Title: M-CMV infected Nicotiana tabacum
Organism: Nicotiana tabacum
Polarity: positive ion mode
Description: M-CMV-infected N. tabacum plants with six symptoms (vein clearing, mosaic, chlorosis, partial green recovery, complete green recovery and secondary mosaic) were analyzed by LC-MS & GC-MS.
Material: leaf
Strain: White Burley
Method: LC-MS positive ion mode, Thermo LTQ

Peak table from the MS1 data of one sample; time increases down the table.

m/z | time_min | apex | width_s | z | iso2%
318.3 | 2.26 | 1.9e4 | 2 | - | -
310.2 | 2.26 | 1.6e4 | 3 | - | -
432.1 | 2.26 | 1.4e4 | 2 | - | -
508.4 | 2.26 | 1.4e4 | 2 | 1 | -
488.0 | 2.26 | 6.2e4 | 2 | 1 | 10
105.8 | 2.26 | 5.6e4 | 13 | - | -
890.2 | 2.26 | 5.1e4 | 2 | - | -
91.0 | 2.26 | 4.9e4 | 31 | - | -
440.2 | 2.26 | 3.7e4 | 2 | - | -
340.9 | 2.26 | 2.3e4 | 3 | 1 | -
848.4 | 2.26 | 1.6e4 | 2 | - | -
684.3 | 2.26 | 1.5e4 | 2 | 1 | -
861.7 | 2.26 | 1.4e4 | 3 | - | -
441.1 | 2.27 | 6.8e4 | 2 | 1 | 22
681.3 | 2.27 | 2.9e4 | 2 | 1 | -
290.2 | 2.27 | 1.5e4 | 3 | - | -
310.1 | 2.27 | 1.3e4 | 2 | - | -
496.1 | 2.27 | 1.3e4 | 2 | 1 | -
666.4 | 2.27 | 1.3e4 | 2 | - | -
208.3 | 2.28 | 6.5e4 | 2 | - | -
307.3 | 2.28 | 4.4e4 | 2 | - | -
575.2 | 2.28 | 2.0e4 | 3 | 1 | 27
572.4 | 2.28 | 1.8e4 | 2 | - | -
414.2 | 2.28 | 3.5e4 | 2 | 1 | -
385.3 | 2.28 | 2.8e4 | 2 | - | -
366.2 | 2.28 | 2.5e4 | 2 | - | -
286.4 | 2.28 | 1.8e4 | 2 | - | -
486.4 | 2.28 | 1.3e4 | 3 | - | -
188.0 | 2.29 | 4.5e4 | 2 | - | -
227.1 | 2.29 | 3.4e4 | 2 | - | -
237.2 | 2.29 | 3.0e4 | 2 | - | -
276.3 | 2.29 | 2.8e4 | 2 | - | -
293.0 | 2.29 | 2.6e4 | 2 | - | -
117.1 | 2.29 | 1.8e4 | 19 | - | -
409.1 | 2.29 | 1.7e4 | 3 | - | -
284.1 | 2.30 | 3.6e4 | 2 | - | -
157.1 | 2.30 | 2.3e4 | 22 | - | -
342.3 | 2.30 | 2.2e4 | 2 | - | -
251.2 | 2.30 | 1.3e4 | 4 | - | -
192.0 | 2.30 | 3.9e4 | 2 | - | -
